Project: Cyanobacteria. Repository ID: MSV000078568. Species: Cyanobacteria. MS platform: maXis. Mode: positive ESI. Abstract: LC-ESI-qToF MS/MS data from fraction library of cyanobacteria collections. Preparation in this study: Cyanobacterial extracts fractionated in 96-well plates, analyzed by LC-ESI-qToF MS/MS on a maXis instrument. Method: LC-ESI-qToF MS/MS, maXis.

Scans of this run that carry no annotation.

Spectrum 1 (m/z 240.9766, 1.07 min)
x=96.084 y=56
x=128.961 y=78
x=134.128 y=70
x=135.117 y=59
x=140.957 y=63
x=144.055 y=73
x=148.981 y=56
x=150.813 y=84
x=159.116 y=62
x=161.032 y=63
x=162.974 y=1000
x=164.110 y=66
x=165.009 y=59
x=165.114 y=65
x=166.993 y=65
x=168.974 y=78
x=178.947 y=150
x=178.971 y=78
x=179.022 y=56
x=180.983 y=188
x=181.990 y=54
x=185.006 y=81
x=186.930 y=68
x=187.134 y=81
x=197.018 y=72
x=199.002 y=63
x=200.033 y=56
x=201.180 y=62
x=204.840 y=73
x=210.091 y=82
x=216.977 y=100
x=217.969 y=62
x=218.078 y=75
x=237.169 y=60
x=238.956 y=63
x=239.150 y=59

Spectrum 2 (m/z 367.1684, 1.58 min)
x=95.096 y=371
x=97.994 y=500
x=134.992 y=323
x=136.978 y=315
x=166.084 y=323
x=172.992 y=323
x=193.166 y=411
x=207.053 y=419
x=209.987 y=371
x=214.939 y=411
x=220.953 y=355
x=226.136 y=355
x=228.136 y=315
x=230.028 y=315
x=230.892 y=323
x=232.934 y=331
x=246.862 y=323
x=248.970 y=363
x=266.983 y=339
x=267.136 y=315
x=273.091 y=395
x=281.044 y=436
x=283.130 y=411
x=287.078 y=395
x=288.916 y=379
x=289.075 y=363
x=292.199 y=387
x=308.975 y=548
x=317.173 y=347
x=323.173 y=315
x=327.045 y=331
x=337.909 y=411
x=341.919 y=331
x=350.271 y=1000
x=351.233 y=347
x=365.166 y=855

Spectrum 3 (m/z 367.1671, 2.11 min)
x=100.999 y=327
x=102.052 y=455
x=115.957 y=409
x=136.971 y=346
x=142.937 y=527
x=166.088 y=318
x=173.136 y=600
x=177.065 y=409
x=188.042 y=473
x=223.106 y=455
x=229.069 y=337
x=257.119 y=318
x=263.922 y=327
x=266.216 y=446
x=277.118 y=391
x=282.929 y=327
x=283.132 y=437
x=289.180 y=418
x=290.949 y=355
x=291.183 y=355
x=291.288 y=400
x=301.349 y=382
x=303.159 y=373
x=308.974 y=610
x=317.907 y=464
x=323.161 y=764
x=324.187 y=327
x=325.894 y=591
x=343.883 y=391
x=350.270 y=728
x=352.281 y=327
x=365.042 y=382
x=365.167 y=1000
x=365.248 y=364

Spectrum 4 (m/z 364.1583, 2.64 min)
x=101.067 y=112
x=138.014 y=76
x=142.053 y=91
x=147.061 y=78
x=159.096 y=78
x=166.085 y=238
x=178.067 y=108
x=180.062 y=162
x=184.944 y=89
x=196.071 y=82
x=201.165 y=87
x=217.118 y=93
x=223.103 y=158
x=224.084 y=145
x=225.090 y=78
x=232.076 y=82
x=234.035 y=78
x=234.108 y=120
x=239.097 y=91
x=242.111 y=87
x=251.016 y=105
x=262.073 y=76
x=263.127 y=84
x=267.064 y=87
x=267.133 y=215
x=277.117 y=82
x=289.027 y=76
x=295.129 y=91
x=307.132 y=108
x=321.145 y=200
x=323.158 y=1000
x=329.132 y=84
x=334.151 y=127
x=342.169 y=86
x=346.205 y=84
x=347.085 y=86

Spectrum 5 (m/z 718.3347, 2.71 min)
x=144.102 y=363
x=153.102 y=69
x=171.123 y=75
x=173.096 y=62
x=185.096 y=70
x=199.124 y=77
x=210.094 y=62
x=245.136 y=81
x=280.103 y=108
x=282.087 y=64
x=283.107 y=92
x=288.153 y=97
x=297.122 y=63
x=324.138 y=304
x=326.131 y=134
x=347.017 y=64
x=350.651 y=65
x=356.162 y=124
x=364.176 y=72
x=367.184 y=418
x=368.187 y=267
x=369.190 y=196
x=370.189 y=115
x=371.177 y=69
x=371.194 y=108
x=371.251 y=64
x=373.197 y=83
x=374.181 y=83
x=375.216 y=287
x=472.252 y=65
x=557.263 y=75
x=700.359 y=1000
x=701.359 y=450
x=702.352 y=436
x=703.370 y=156
x=704.354 y=70

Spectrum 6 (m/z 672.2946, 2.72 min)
x=105.065 y=225
x=111.070 y=266
x=116.072 y=358
x=128.068 y=243
x=147.120 y=220
x=151.075 y=243
x=153.104 y=216
x=155.061 y=248
x=160.107 y=238
x=171.076 y=252
x=188.146 y=271
x=197.081 y=257
x=225.058 y=275
x=243.162 y=243
x=250.096 y=229
x=267.142 y=261
x=290.165 y=243
x=306.130 y=422
x=308.116 y=229
x=311.159 y=225
x=324.138 y=472
x=326.131 y=261
x=327.196 y=362
x=329.093 y=234
x=329.167 y=234
x=332.205 y=303
x=342.155 y=303
x=366.188 y=257
x=367.182 y=747
x=438.189 y=229
x=439.203 y=271
x=569.287 y=229
x=587.251 y=234
x=654.314 y=1000
x=655.323 y=348
x=656.311 y=303

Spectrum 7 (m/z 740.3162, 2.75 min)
x=144.099 y=169
x=173.970 y=94
x=283.037 y=140
x=305.146 y=118
x=314.147 y=94
x=320.143 y=106
x=348.070 y=97
x=349.168 y=96
x=350.752 y=108
x=355.099 y=171
x=364.180 y=155
x=364.678 y=219
x=365.166 y=314
x=367.182 y=1000
x=368.190 y=208
x=369.194 y=96
x=369.225 y=99
x=373.102 y=157
x=375.216 y=97
x=392.209 y=215
x=393.225 y=591
x=394.231 y=148
x=395.238 y=106
x=401.145 y=135
x=423.206 y=212
x=426.249 y=99
x=478.215 y=120
x=479.242 y=154
x=565.277 y=108
x=567.228 y=96
x=608.191 y=101
x=653.254 y=188
x=655.262 y=191
x=656.277 y=106
x=704.376 y=222
x=730.255 y=125

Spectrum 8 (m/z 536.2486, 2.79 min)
x=133.066 y=72
x=187.140 y=65
x=192.114 y=64
x=222.052 y=67
x=235.093 y=86
x=277.142 y=76
x=320.132 y=69
x=320.653 y=83
x=321.138 y=64
x=323.156 y=60
x=328.148 y=75
x=331.219 y=65
x=333.159 y=60
x=333.657 y=87
x=338.700 y=67
x=342.160 y=116
x=342.670 y=82
x=343.666 y=72
x=349.672 y=72
x=351.688 y=65
x=355.152 y=84
x=356.136 y=61
x=362.371 y=60
x=364.177 y=1000
x=364.675 y=452
x=365.174 y=200
x=367.182 y=439
x=369.077 y=69
x=371.658 y=71
x=386.661 y=72
x=389.083 y=64
x=462.273 y=72
x=463.219 y=78
x=483.218 y=64
x=487.001 y=64
x=488.200 y=67

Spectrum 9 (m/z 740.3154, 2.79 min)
x=133.089 y=56
x=193.088 y=52
x=242.102 y=78
x=277.114 y=59
x=305.145 y=77
x=335.159 y=137
x=349.172 y=58
x=350.173 y=73
x=361.199 y=57
x=362.212 y=65
x=364.674 y=73
x=365.168 y=186
x=367.183 y=1000
x=368.189 y=144
x=373.163 y=55
x=381.209 y=50
x=391.218 y=107
x=393.223 y=390
x=394.224 y=137
x=395.172 y=65
x=395.235 y=118
x=397.156 y=59
x=401.141 y=150
x=414.165 y=57
x=423.211 y=101
x=478.209 y=74
x=523.222 y=50
x=524.234 y=65
x=655.263 y=60
x=660.337 y=59
x=661.332 y=69
x=678.333 y=61
x=696.314 y=210
x=698.321 y=73
x=704.374 y=174
x=705.372 y=73

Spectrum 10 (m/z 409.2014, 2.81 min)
x=141.052 y=115
x=151.071 y=78
x=152.074 y=78
x=177.089 y=129
x=189.086 y=125
x=193.083 y=342
x=194.084 y=94
x=202.112 y=84
x=205.119 y=85
x=211.111 y=94
x=221.113 y=97
x=228.149 y=80
x=235.118 y=77
x=245.116 y=131
x=251.126 y=118
x=252.105 y=94
x=259.132 y=102
x=263.122 y=136
x=275.121 y=121
x=277.141 y=1000
x=278.146 y=176
x=293.134 y=561
x=294.138 y=141
x=305.177 y=99
x=312.231 y=78
x=321.171 y=85
x=345.165 y=95
x=349.159 y=91
x=352.291 y=82
x=359.187 y=162
x=376.218 y=88
x=377.196 y=237
x=378.195 y=118
x=391.212 y=128
x=406.199 y=95
x=407.200 y=224

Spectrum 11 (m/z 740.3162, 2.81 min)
x=180.099 y=125
x=277.116 y=260
x=305.145 y=231
x=323.152 y=248
x=323.181 y=128
x=335.158 y=239
x=336.163 y=229
x=339.158 y=226
x=345.136 y=157
x=349.172 y=292
x=354.163 y=207
x=365.172 y=496
x=367.185 y=1000
x=373.219 y=157
x=378.222 y=162
x=379.187 y=195
x=381.196 y=178
x=391.198 y=280
x=393.227 y=335
x=401.144 y=453
x=401.280 y=130
x=414.168 y=263
x=416.167 y=236
x=423.213 y=641
x=448.204 y=142
x=478.206 y=176
x=523.230 y=147
x=523.268 y=178
x=525.244 y=176
x=660.346 y=149
x=696.320 y=506
x=698.322 y=241
x=703.281 y=133
x=704.370 y=369
x=705.368 y=222
x=722.344 y=178

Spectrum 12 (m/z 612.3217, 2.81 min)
x=116.068 y=434
x=124.022 y=268
x=141.056 y=263
x=152.104 y=278
x=162.089 y=268
x=163.118 y=342
x=164.110 y=293
x=165.134 y=288
x=170.116 y=537
x=184.094 y=615
x=190.085 y=371
x=200.126 y=902
x=204.137 y=410
x=212.130 y=893
x=214.105 y=268
x=224.133 y=268
x=226.148 y=342
x=230.137 y=322
x=280.032 y=259
x=296.182 y=956
x=301.149 y=410
x=310.197 y=590
x=328.209 y=351
x=337.266 y=293
x=355.220 y=259
x=367.179 y=439
x=369.204 y=468
x=385.233 y=1000
x=386.239 y=259
x=407.191 y=288
x=409.221 y=356
x=413.226 y=380
x=451.272 y=303
x=594.336 y=556
x=595.342 y=488
x=597.269 y=259

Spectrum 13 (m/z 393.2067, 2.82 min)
x=143.056 y=119
x=147.078 y=202
x=149.024 y=227
x=166.087 y=130
x=170.034 y=119
x=182.049 y=134
x=189.059 y=119
x=193.085 y=168
x=223.128 y=114
x=226.085 y=287
x=234.115 y=197
x=235.136 y=197
x=257.154 y=184
x=259.050 y=114
x=259.172 y=117
x=261.143 y=227
x=263.165 y=139
x=267.168 y=130
x=275.123 y=262
x=276.133 y=119
x=277.141 y=312
x=278.145 y=177
x=315.158 y=150
x=316.104 y=134
x=317.245 y=128
x=327.139 y=114
x=331.183 y=114
x=333.187 y=123
x=344.183 y=121
x=349.148 y=114
x=357.198 y=184
x=359.182 y=359
x=361.197 y=249
x=375.214 y=175
x=376.190 y=148
x=391.206 y=1000

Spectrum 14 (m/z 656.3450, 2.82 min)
x=144.102 y=1000
x=145.103 y=224
x=170.117 y=178
x=178.087 y=154
x=202.090 y=154
x=218.119 y=200
x=231.982 y=157
x=234.150 y=164
x=240.141 y=154
x=244.132 y=323
x=245.140 y=195
x=250.144 y=202
x=262.142 y=198
x=266.170 y=224
x=276.160 y=169
x=280.152 y=405
x=294.169 y=301
x=365.171 y=250
x=377.225 y=152
x=382.209 y=171
x=411.247 y=157
x=412.257 y=190
x=445.230 y=164
x=453.245 y=188
x=463.242 y=226
x=477.261 y=188
x=495.265 y=222
x=513.276 y=202
x=606.338 y=460
x=610.264 y=173
x=624.343 y=190
x=638.368 y=279
x=640.363 y=157
x=641.309 y=154
x=654.290 y=217
x=654.326 y=214

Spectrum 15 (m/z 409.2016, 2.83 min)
x=120.054 y=154
x=124.049 y=253
x=139.076 y=182
x=149.995 y=157
x=163.118 y=173
x=177.088 y=272
x=183.061 y=170
x=185.042 y=160
x=189.097 y=160
x=193.083 y=407
x=198.070 y=160
x=207.097 y=478
x=221.115 y=256
x=223.140 y=219
x=245.113 y=281
x=252.136 y=160
x=275.121 y=219
x=276.135 y=281
x=277.143 y=1000
x=278.142 y=241
x=280.092 y=185
x=290.188 y=213
x=291.153 y=182
x=292.173 y=176
x=293.137 y=361
x=305.173 y=160
x=321.166 y=228
x=324.729 y=157
x=343.106 y=176
x=360.189 y=235
x=375.213 y=472
x=377.199 y=386
x=389.180 y=256
x=390.294 y=160
x=406.181 y=213
x=407.202 y=685

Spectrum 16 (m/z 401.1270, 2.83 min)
x=109.061 y=30
x=122.093 y=25
x=129.081 y=27
x=130.089 y=23
x=141.101 y=21
x=144.098 y=27
x=157.105 y=21
x=159.116 y=21
x=163.118 y=22
x=164.082 y=23
x=165.032 y=24
x=166.083 y=21
x=167.086 y=23
x=178.086 y=21
x=178.105 y=23
x=203.093 y=23
x=222.082 y=27
x=233.138 y=26
x=234.106 y=34
x=236.095 y=23
x=250.106 y=27
x=267.132 y=60
x=276.154 y=22
x=289.112 y=36
x=293.119 y=28
x=294.115 y=23
x=321.135 y=80
x=323.144 y=29
x=337.138 y=22
x=362.155 y=22
x=365.169 y=1000
x=366.172 y=188
x=367.175 y=45
x=368.173 y=26
x=376.157 y=23
x=385.203 y=26

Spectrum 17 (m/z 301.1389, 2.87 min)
x=66.060 y=138
x=103.052 y=106
x=105.073 y=215
x=118.084 y=127
x=131.085 y=159
x=132.081 y=117
x=141.092 y=106
x=144.079 y=106
x=161.128 y=106
x=163.069 y=122
x=168.008 y=154
x=177.123 y=125
x=177.163 y=157
x=179.078 y=130
x=181.113 y=114
x=183.114 y=133
x=190.020 y=119
x=197.133 y=111
x=202.164 y=138
x=212.159 y=109
x=214.875 y=117
x=215.170 y=122
x=221.112 y=125
x=226.083 y=1000
x=235.112 y=111
x=240.984 y=209
x=247.182 y=138
x=254.078 y=119
x=257.075 y=138
x=257.167 y=164
x=263.725 y=133
x=282.207 y=125
x=283.190 y=117
x=297.150 y=122
x=299.130 y=117
x=299.178 y=276

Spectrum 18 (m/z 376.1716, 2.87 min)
x=105.071 y=117
x=114.053 y=101
x=130.087 y=164
x=132.065 y=178
x=142.053 y=86
x=144.103 y=177
x=145.103 y=122
x=171.079 y=107
x=173.082 y=96
x=193.083 y=119
x=200.141 y=117
x=205.086 y=86
x=228.140 y=100
x=248.128 y=150
x=254.094 y=118
x=259.108 y=103
x=261.146 y=187
x=262.144 y=111
x=282.125 y=107
x=284.103 y=174
x=301.146 y=90
x=310.119 y=381
x=324.180 y=216
x=328.130 y=927
x=329.132 y=256
x=342.144 y=105
x=344.161 y=161
x=345.202 y=156
x=346.154 y=115
x=348.161 y=112
x=359.224 y=202
x=360.157 y=1000
x=361.159 y=270
x=373.199 y=141
x=373.281 y=96
x=374.201 y=257

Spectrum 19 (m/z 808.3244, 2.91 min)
x=145.002 y=107
x=162.056 y=188
x=172.063 y=98
x=210.073 y=327
x=228.086 y=685
x=229.090 y=172
x=246.098 y=513
x=247.093 y=120
x=248.102 y=107
x=265.098 y=163
x=299.151 y=100
x=306.145 y=140
x=346.146 y=98
x=425.148 y=120
x=477.250 y=102
x=491.208 y=107
x=539.212 y=113
x=540.224 y=113
x=541.210 y=135
x=559.209 y=112
x=638.315 y=143
x=639.315 y=107
x=674.280 y=113
x=706.293 y=110
x=708.312 y=128
x=736.332 y=112
x=738.306 y=100
x=742.304 y=108
x=754.330 y=123
x=772.344 y=123
x=790.349 y=1000
x=791.350 y=750
x=792.350 y=413
x=793.353 y=187
x=794.345 y=98
x=794.387 y=123

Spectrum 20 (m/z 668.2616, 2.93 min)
x=144.026 y=193
x=164.069 y=148
x=224.052 y=148
x=224.097 y=220
x=236.129 y=166
x=261.091 y=163
x=264.094 y=154
x=273.190 y=169
x=279.143 y=148
x=283.060 y=169
x=295.126 y=301
x=296.126 y=247
x=302.159 y=214
x=321.133 y=166
x=325.125 y=172
x=339.066 y=166
x=339.152 y=1000
x=375.223 y=157
x=386.951 y=190
x=389.184 y=211
x=391.189 y=157
x=393.197 y=175
x=422.191 y=723
x=423.192 y=175
x=444.154 y=160
x=482.252 y=193
x=516.242 y=235
x=517.222 y=145
x=539.262 y=157
x=632.313 y=515
x=633.316 y=160
x=634.313 y=145
x=648.938 y=157
x=665.238 y=199
x=665.296 y=202
x=666.322 y=145

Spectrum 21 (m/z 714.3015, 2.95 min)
x=144.103 y=43
x=215.071 y=30
x=233.091 y=36
x=277.117 y=114
x=279.130 y=55
x=301.149 y=112
x=305.146 y=36
x=310.132 y=30
x=311.167 y=29
x=314.114 y=37
x=323.151 y=45
x=324.138 y=35
x=335.156 y=43
x=349.173 y=49
x=352.171 y=32
x=367.183 y=297
x=368.184 y=41
x=379.182 y=43
x=384.219 y=34
x=406.195 y=73
x=422.183 y=37
x=434.286 y=30
x=437.198 y=47
x=450.221 y=1000
x=451.226 y=142
x=452.221 y=30
x=507.264 y=31
x=634.331 y=100
x=635.328 y=62
x=678.356 y=261
x=679.358 y=101
x=679.409 y=30
x=680.362 y=35
x=700.356 y=132
x=701.365 y=29
x=711.333 y=38

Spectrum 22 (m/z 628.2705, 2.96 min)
x=134.099 y=412
x=135.115 y=445
x=141.049 y=386
x=149.085 y=496
x=160.079 y=403
x=177.163 y=412
x=181.140 y=378
x=184.092 y=378
x=204.143 y=513
x=206.085 y=428
x=211.111 y=403
x=239.089 y=395
x=242.100 y=664
x=257.148 y=395
x=276.162 y=613
x=284.119 y=924
x=301.151 y=412
x=311.153 y=370
x=313.115 y=437
x=339.153 y=655
x=350.198 y=723
x=356.925 y=403
x=373.175 y=395
x=395.178 y=655
x=407.117 y=386
x=421.088 y=403
x=422.130 y=403
x=464.196 y=395
x=484.124 y=437
x=503.229 y=428
x=512.202 y=386
x=557.310 y=437
x=558.252 y=496
x=565.325 y=378
x=609.351 y=378
x=614.286 y=1000

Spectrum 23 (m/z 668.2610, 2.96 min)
x=133.983 y=118
x=169.073 y=107
x=224.088 y=150
x=229.096 y=114
x=242.100 y=164
x=246.078 y=132
x=249.086 y=189
x=261.207 y=111
x=281.155 y=120
x=295.126 y=179
x=301.154 y=534
x=302.162 y=225
x=325.135 y=166
x=339.155 y=904
x=366.168 y=141
x=374.133 y=116
x=378.160 y=166
x=389.180 y=161
x=392.214 y=143
x=406.210 y=129
x=416.214 y=127
x=422.190 y=1000
x=423.188 y=264
x=425.200 y=123
x=506.246 y=200
x=541.238 y=166
x=570.283 y=118
x=576.247 y=189
x=582.287 y=155
x=585.256 y=325
x=588.284 y=211
x=624.283 y=164
x=632.316 y=616
x=634.315 y=118
x=652.263 y=159
x=666.252 y=182

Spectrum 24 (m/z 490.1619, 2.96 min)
x=109.066 y=87
x=136.016 y=87
x=144.065 y=89
x=152.077 y=81
x=153.060 y=81
x=154.121 y=84
x=168.067 y=92
x=170.044 y=136
x=171.858 y=86
x=173.097 y=159
x=191.061 y=79
x=197.139 y=127
x=198.076 y=232
x=207.051 y=102
x=213.137 y=79
x=226.074 y=224
x=244.082 y=1000
x=245.085 y=92
x=259.089 y=95
x=301.154 y=95
x=319.224 y=79
x=320.115 y=83
x=350.201 y=83
x=359.188 y=84
x=363.121 y=81
x=365.123 y=84
x=381.148 y=83
x=405.236 y=81
x=411.659 y=87
x=416.175 y=140
x=440.135 y=117
x=458.155 y=189
x=460.153 y=97
x=470.155 y=136
x=472.177 y=230
x=488.144 y=83

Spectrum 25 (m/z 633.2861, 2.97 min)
x=116.070 y=167
x=184.098 y=268
x=203.104 y=277
x=224.050 y=471
x=242.103 y=219
x=244.133 y=258
x=247.150 y=158
x=280.112 y=158
x=293.098 y=155
x=296.121 y=182
x=301.154 y=659
x=310.051 y=164
x=321.150 y=167
x=326.157 y=176
x=329.165 y=164
x=339.154 y=647
x=340.159 y=571
x=356.234 y=188
x=359.219 y=498
x=391.167 y=167
x=395.178 y=313
x=415.187 y=161
x=423.205 y=231
x=485.215 y=170
x=518.293 y=161
x=543.323 y=155
x=546.375 y=161
x=560.240 y=155
x=564.175 y=179
x=613.296 y=185
x=614.282 y=1000
x=615.281 y=544
x=616.287 y=599
x=617.292 y=182
x=621.757 y=158
x=631.302 y=243

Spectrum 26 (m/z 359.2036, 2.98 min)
x=100.024 y=551
x=105.071 y=500
x=118.063 y=480
x=129.016 y=439
x=130.078 y=541
x=136.037 y=469
x=144.103 y=714
x=146.073 y=480
x=147.104 y=500
x=162.044 y=571
x=167.045 y=459
x=169.060 y=459
x=175.029 y=561
x=181.019 y=531
x=188.091 y=459
x=208.169 y=439
x=216.035 y=459
x=220.069 y=541
x=236.092 y=469
x=245.114 y=500
x=246.297 y=500
x=258.071 y=449
x=259.146 y=449
x=282.115 y=469
x=299.149 y=520
x=303.891 y=469
x=309.159 y=449
x=311.121 y=459
x=313.266 y=520
x=318.259 y=480
x=332.074 y=541
x=335.153 y=469
x=342.092 y=449
x=342.313 y=449
x=357.274 y=1000
x=357.312 y=469

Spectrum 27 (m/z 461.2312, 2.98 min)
x=95.084 y=189
x=113.084 y=171
x=140.054 y=174
x=147.114 y=171
x=155.991 y=178
x=158.009 y=199
x=172.116 y=174
x=172.136 y=192
x=207.028 y=189
x=216.087 y=178
x=231.125 y=189
x=241.076 y=174
x=242.042 y=488
x=252.978 y=206
x=255.113 y=445
x=321.120 y=231
x=322.126 y=196
x=354.115 y=178
x=357.685 y=199
x=364.100 y=189
x=381.731 y=199
x=383.089 y=523
x=385.091 y=263
x=390.258 y=203
x=393.217 y=224
x=398.252 y=174
x=418.149 y=199
x=419.150 y=182
x=423.153 y=388
x=423.672 y=182
x=423.734 y=206
x=441.161 y=644
x=443.155 y=335
x=458.231 y=174
x=459.173 y=1000
x=459.225 y=267

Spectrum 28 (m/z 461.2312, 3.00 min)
x=109.103 y=360
x=127.041 y=412
x=134.094 y=377
x=149.063 y=377
x=167.045 y=421
x=172.135 y=439
x=179.029 y=377
x=183.202 y=377
x=203.112 y=474
x=204.098 y=360
x=218.181 y=456
x=229.128 y=702
x=246.119 y=377
x=251.095 y=456
x=252.966 y=439
x=255.117 y=412
x=256.147 y=535
x=260.131 y=465
x=268.171 y=421
x=279.117 y=360
x=303.197 y=377
x=313.192 y=439
x=316.079 y=368
x=360.162 y=386
x=370.213 y=360
x=378.240 y=395
x=379.174 y=386
x=407.254 y=395
x=415.183 y=386
x=440.291 y=439
x=441.164 y=693
x=441.227 y=395
x=442.151 y=360
x=450.167 y=421
x=459.171 y=658
x=459.230 y=1000

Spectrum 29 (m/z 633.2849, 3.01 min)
x=91.055 y=182
x=116.069 y=304
x=124.042 y=182
x=166.094 y=165
x=168.102 y=215
x=189.077 y=169
x=191.086 y=172
x=202.112 y=179
x=212.171 y=182
x=216.140 y=262
x=224.048 y=318
x=225.054 y=179
x=226.045 y=262
x=242.101 y=252
x=244.094 y=165
x=244.134 y=268
x=257.054 y=175
x=280.113 y=348
x=298.122 y=195
x=308.194 y=199
x=325.131 y=165
x=339.152 y=847
x=469.178 y=175
x=476.248 y=209
x=548.321 y=169
x=565.784 y=182
x=609.276 y=185
x=614.283 y=738
x=615.278 y=348
x=616.288 y=1000
x=617.300 y=278
x=618.300 y=401
x=622.778 y=205
x=626.754 y=175
x=630.290 y=205
x=631.418 y=222

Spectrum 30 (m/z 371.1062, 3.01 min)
x=98.106 y=151
x=100.115 y=157
x=103.055 y=157
x=113.021 y=139
x=117.068 y=133
x=144.078 y=241
x=156.064 y=145
x=169.052 y=142
x=169.078 y=151
x=183.930 y=173
x=186.101 y=154
x=189.165 y=151
x=247.066 y=145
x=268.729 y=161
x=271.053 y=161
x=306.265 y=136
x=307.056 y=136
x=311.086 y=201
x=311.128 y=136
x=311.300 y=167
x=321.088 y=340
x=323.086 y=438
x=326.103 y=154
x=334.297 y=136
x=343.124 y=164
x=346.194 y=185
x=348.133 y=145
x=351.201 y=157
x=353.116 y=1000
x=354.112 y=148
x=355.109 y=241
x=357.196 y=139
x=368.204 y=182
x=368.262 y=139
x=369.213 y=367
x=369.293 y=250

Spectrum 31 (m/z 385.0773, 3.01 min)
x=53.053 y=59
x=105.036 y=66
x=107.090 y=63
x=107.134 y=67
x=128.108 y=62
x=148.081 y=63
x=151.048 y=65
x=162.088 y=90
x=162.130 y=59
x=163.100 y=168
x=166.166 y=69
x=198.976 y=206
x=200.973 y=422
x=201.973 y=141
x=214.987 y=91
x=220.081 y=60
x=225.983 y=134
x=227.989 y=143
x=230.001 y=78
x=242.017 y=408
x=243.018 y=84
x=244.015 y=675
x=245.016 y=96
x=261.056 y=65
x=270.019 y=58
x=283.080 y=67
x=296.063 y=62
x=298.057 y=76
x=310.075 y=118
x=312.075 y=91
x=327.063 y=63
x=355.104 y=229
x=357.097 y=192
x=382.287 y=65
x=383.097 y=1000
x=383.154 y=68

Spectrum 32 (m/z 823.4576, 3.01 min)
x=100.111 y=71
x=134.110 y=70
x=185.169 y=114
x=204.049 y=58
x=213.159 y=112
x=228.170 y=62
x=286.140 y=71
x=287.145 y=105
x=300.162 y=65
x=311.097 y=81
x=312.224 y=63
x=326.244 y=516
x=327.247 y=142
x=339.191 y=58
x=346.176 y=71
x=350.954 y=55
x=359.098 y=67
x=386.192 y=60
x=404.175 y=56
x=416.254 y=77
x=423.136 y=59
x=434.286 y=62
x=437.181 y=73
x=446.812 y=56
x=473.153 y=77
x=474.227 y=59
x=477.217 y=63
x=498.258 y=1000
x=499.265 y=190
x=529.235 y=56
x=558.630 y=58
x=616.286 y=56
x=723.372 y=73
x=724.315 y=90
x=809.352 y=66
x=816.876 y=60

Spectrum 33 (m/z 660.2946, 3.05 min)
x=118.999 y=41
x=159.119 y=44
x=188.128 y=45
x=189.077 y=47
x=213.114 y=80
x=224.044 y=132
x=226.044 y=64
x=244.135 y=100
x=244.165 y=42
x=245.141 y=84
x=254.164 y=43
x=259.155 y=49
x=268.139 y=49
x=269.098 y=54
x=277.118 y=72
x=278.110 y=45
x=280.109 y=105
x=282.112 y=65
x=312.133 y=58
x=349.170 y=61
x=351.711 y=44
x=479.242 y=44
x=482.716 y=45
x=559.264 y=64
x=575.320 y=56
x=579.250 y=45
x=640.345 y=52
x=642.314 y=1000
x=643.315 y=390
x=644.316 y=308
x=645.314 y=154
x=646.296 y=55
x=651.324 y=45
x=657.755 y=43
x=658.333 y=82
x=658.380 y=89

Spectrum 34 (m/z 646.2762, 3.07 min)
x=121.109 y=100
x=138.989 y=87
x=165.091 y=90
x=190.060 y=112
x=195.102 y=87
x=195.121 y=106
x=200.129 y=120
x=208.101 y=138
x=224.047 y=169
x=244.132 y=394
x=246.181 y=96
x=276.163 y=160
x=280.110 y=141
x=286.196 y=100
x=296.146 y=123
x=326.197 y=146
x=464.197 y=92
x=502.244 y=106
x=523.356 y=138
x=532.266 y=131
x=594.254 y=139
x=595.252 y=212
x=596.265 y=95
x=608.274 y=115
x=609.279 y=144
x=610.268 y=115
x=612.274 y=158
x=613.261 y=114
x=626.277 y=639
x=627.283 y=215
x=628.295 y=1000
x=629.301 y=370
x=630.315 y=636
x=631.306 y=158
x=632.313 y=150
x=644.291 y=755

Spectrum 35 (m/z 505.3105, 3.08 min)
x=122.941 y=702
x=144.101 y=851
x=148.113 y=985
x=163.123 y=1000
x=184.139 y=672
x=186.077 y=791
x=190.078 y=672
x=198.115 y=687
x=205.131 y=657
x=218.076 y=687
x=238.115 y=791
x=258.097 y=776
x=258.129 y=657
x=263.147 y=672
x=273.158 y=716
x=278.120 y=762
x=280.175 y=716
x=281.109 y=716
x=284.153 y=806
x=287.130 y=731
x=288.146 y=672
x=312.133 y=702
x=323.271 y=672
x=333.214 y=896
x=337.186 y=657
x=343.670 y=747
x=357.072 y=762
x=362.176 y=955
x=393.256 y=672
x=426.196 y=657
x=432.969 y=657
x=438.235 y=672
x=461.080 y=657
x=461.495 y=926
x=495.209 y=910
x=503.287 y=672

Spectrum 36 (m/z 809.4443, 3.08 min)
x=131.049 y=66
x=136.114 y=88
x=156.091 y=82
x=169.132 y=68
x=171.153 y=77
x=195.082 y=88
x=199.142 y=74
x=205.123 y=87
x=265.111 y=72
x=269.183 y=72
x=278.071 y=72
x=286.144 y=161
x=287.150 y=125
x=293.078 y=68
x=296.029 y=74
x=312.226 y=289
x=313.232 y=141
x=342.214 y=71
x=377.200 y=68
x=398.081 y=72
x=400.212 y=74
x=401.125 y=71
x=403.080 y=80
x=413.199 y=68
x=440.241 y=69
x=463.862 y=76
x=498.259 y=1000
x=499.263 y=539
x=500.261 y=71
x=626.287 y=74
x=630.213 y=71
x=737.204 y=71
x=745.375 y=80
x=795.418 y=84
x=802.162 y=93
x=806.361 y=69

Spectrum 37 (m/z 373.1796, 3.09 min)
x=99.057 y=548
x=119.081 y=524
x=120.058 y=690
x=133.066 y=619
x=159.076 y=583
x=163.077 y=548
x=170.045 y=560
x=175.111 y=560
x=180.006 y=571
x=185.074 y=560
x=210.147 y=548
x=215.179 y=583
x=227.083 y=560
x=231.134 y=560
x=234.164 y=607
x=243.140 y=607
x=263.131 y=560
x=263.202 y=560
x=278.961 y=536
x=293.221 y=548
x=295.119 y=619
x=301.174 y=583
x=303.139 y=607
x=309.122 y=536
x=319.274 y=583
x=330.923 y=548
x=332.053 y=619
x=332.147 y=702
x=340.211 y=571
x=342.152 y=595
x=344.142 y=678
x=353.123 y=583
x=354.019 y=571
x=371.122 y=690
x=371.176 y=1000
x=371.201 y=560

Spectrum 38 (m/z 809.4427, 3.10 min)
x=94.069 y=46
x=171.149 y=46
x=172.153 y=51
x=195.032 y=58
x=199.144 y=124
x=204.102 y=48
x=205.197 y=48
x=210.106 y=49
x=230.155 y=65
x=239.089 y=53
x=277.122 y=46
x=285.019 y=45
x=286.142 y=159
x=298.105 y=54
x=312.227 y=500
x=312.285 y=60
x=313.236 y=143
x=339.191 y=46
x=372.193 y=49
x=376.196 y=51
x=391.325 y=51
x=407.218 y=50
x=413.207 y=49
x=425.338 y=49
x=430.851 y=49
x=461.243 y=48
x=481.213 y=48
x=484.243 y=54
x=493.249 y=53
x=498.259 y=1000
x=499.261 y=312
x=500.264 y=60
x=611.352 y=46
x=624.307 y=50
x=635.319 y=47
x=760.743 y=51

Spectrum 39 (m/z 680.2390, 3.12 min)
x=116.071 y=43
x=147.080 y=20
x=172.093 y=17
x=176.075 y=15
x=183.062 y=18
x=185.058 y=16
x=189.077 y=21
x=199.110 y=22
x=218.057 y=41
x=218.155 y=16
x=224.047 y=103
x=226.045 y=26
x=229.098 y=26
x=244.133 y=60
x=262.142 y=19
x=276.160 y=66
x=280.111 y=131
x=281.112 y=22
x=282.107 y=33
x=284.141 y=14
x=298.115 y=26
x=333.127 y=22
x=344.165 y=25
x=365.166 y=16
x=511.221 y=26
x=513.216 y=21
x=594.255 y=44
x=662.260 y=1000
x=663.262 y=258
x=664.257 y=605
x=665.259 y=170
x=666.258 y=101
x=666.347 y=23
x=667.301 y=27
x=676.300 y=32
x=678.353 y=18

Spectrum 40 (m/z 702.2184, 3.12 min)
x=96.046 y=219
x=144.102 y=425
x=144.129 y=228
x=163.110 y=215
x=173.128 y=342
x=197.122 y=219
x=202.084 y=269
x=204.057 y=251
x=215.080 y=224
x=252.140 y=224
x=292.145 y=242
x=296.115 y=224
x=324.940 y=260
x=327.181 y=237
x=337.136 y=603
x=371.129 y=237
x=420.173 y=338
x=421.169 y=365
x=475.201 y=242
x=489.657 y=274
x=558.278 y=247
x=567.760 y=228
x=583.242 y=616
x=585.241 y=292
x=630.300 y=1000
x=631.316 y=283
x=632.296 y=379
x=641.337 y=224
x=654.329 y=265
x=666.277 y=470
x=667.286 y=489
x=668.285 y=397
x=682.359 y=242
x=686.343 y=438
x=688.346 y=260
x=700.324 y=237
